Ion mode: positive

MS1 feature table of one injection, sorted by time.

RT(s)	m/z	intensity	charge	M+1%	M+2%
181	194.154	1.0e4	-	-	-
181	318.878	1.0e4	-	-	-
181	231.907	7.3e3	-	-	-
181	280.099	7.0e3	-	-	-
181	179.063	2.9e3	-	-	-
181	414.709	4.2e3	2	49	-
181	496.612	3.8e3	3	72	-
181	507.771	3.5e3	-	-	-
181	570.553	3.0e3	-	-	-
181	680.744	2.8e3	-	-	-
181	656.554	2.5e3	-	-	-
181	547.289	2.3e3	3	82	-
181	361.913	2.2e3	-	-	-
181	760.401	2.0e3	-	-	-
182	955.385	6.0e3	2	85	-
182	649.913	5.8e3	3	91	-
182	753.877	4.5e3	-	-	-
182	482.215	4.1e3	3	85	-
182	692.635	3.3e3	-	-	-
182	375.519	3.2e3	3	72	-
182	573.904	3.1e3	-	-	-
182	656.754	3.0e3	-	-	-
182	670.287	2.9e3	2	57	-
182	399.224	2.4e3	-	-	-
182	570.299	2.3e3	2	85	-
182	717.123	2.2e3	-	-	-
182	637.266	2.1e3	-	-	-
182	809.703	2.1e3	-	-	-
182	974.362	2.1e3	2	95	-
182	553.611	2.1e3	2	90	-
182	652.031	2.1e3	3	105	-
182	821.936	2.1e3	-	-	-
182	605.813	1.2e4	2	53	-
182	616.807	9.0e3	2	67	-
182	608.384	8.7e3	1	24	-
182	422.182	6.6e3	3	64	-
182	624.787	5.9e3	2	73	-
182	396.885	4.8e3	3	67	-
182	404.209	4.5e3	3	71	-
182	545.295	4.2e3	-	-	-
182	613.337	4.0e3	-	-	-
182	667.278	3.9e3	-	-	-
182	427.166	3.4e3	-	-	-
182	761.382	3.1e3	-	-	-
182	236.073	2.9e3	-	-	-
182	307.654	2.6e3	-	-	-
182	753.704	2.4e3	3	102	-
182	692.383	2.4e3	-	-	-
182	646.177	2.3e3	-	-	-
182	553.949	4.5e3	-	-	-
182	307.403	3.9e3	2	49	-
182	410.533	3.3e3	3	61	-
182	646.315	2.6e3	-	-	-
182	806.971	2.4e3	-	-	-
182	717.381	2.1e3	-	-	-
183	810.031	3.7e3	2	51	-
183	810.198	3.5e3	-	-	-
183	501.943	3.0e3	-	-	-
183	694.463	2.6e3	-	-	-
183	241.976	2.4e3	-	-	-
183	972.036	2.3e3	-	-	-
183	623.817	2.2e3	-	-	-
183	741.173	2.1e3	-	-	-
183	810.207	2.8e3	-	-	-
183	565.269	2.8e3	-	-	-
183	721.178	2.7e3	-	-	-
184	572.310	6.6e3	2	59	-
184	520.267	6.1e3	3	78	-
184	126.989	3.9e3	-	-	-
184	841.203	2.8e3	-	-	-
184	393.171	2.6e3	-	-	-
184	840.878	2.6e3	2	89	-
184	394.860	2.5e3	-	-	-
184	720.893	2.0e3	-	-	-
184	719.384	6.8e3	3	114	-
184	523.802	3.6e3	2	60	-
184	721.043	3.1e3	-	-	-
184	439.824	2.3e3	-	-	-
184	732.030	2.2e3	-	-	-
184	439.624	2.1e3	-	-	-
184	695.318	2.1e3	-	-	-
184	394.526	2.0e3	-	-	-
184	540.543	7.0e3	-	-	-
184	719.378	6.1e3	3	128	-
184	741.335	4.0e3	-	-	-
184	741.138	3.7e3	-	-	-
184	549.277	3.4e3	2	63	-
184	740.936	3.1e3	-	-	-
184	549.524	3.1e3	2	35	-
184	741.533	2.5e3	-	-	-
184	721.035	2.4e3	-	-	-
184	169.976	2.1e3	-	-	-
185	530.998	5.3e3	2	43	-
185	609.807	3.1e3	-	-	-
185	597.281	2.6e3	-	-	-
185	714.349	2.4e3	-	-	-
185	609.556	2.1e3	2	83	-
185	571.259	4.0e3	2	65	-
185	531.247	3.9e3	-	-	-
185	597.083	3.0e3	-	-	-
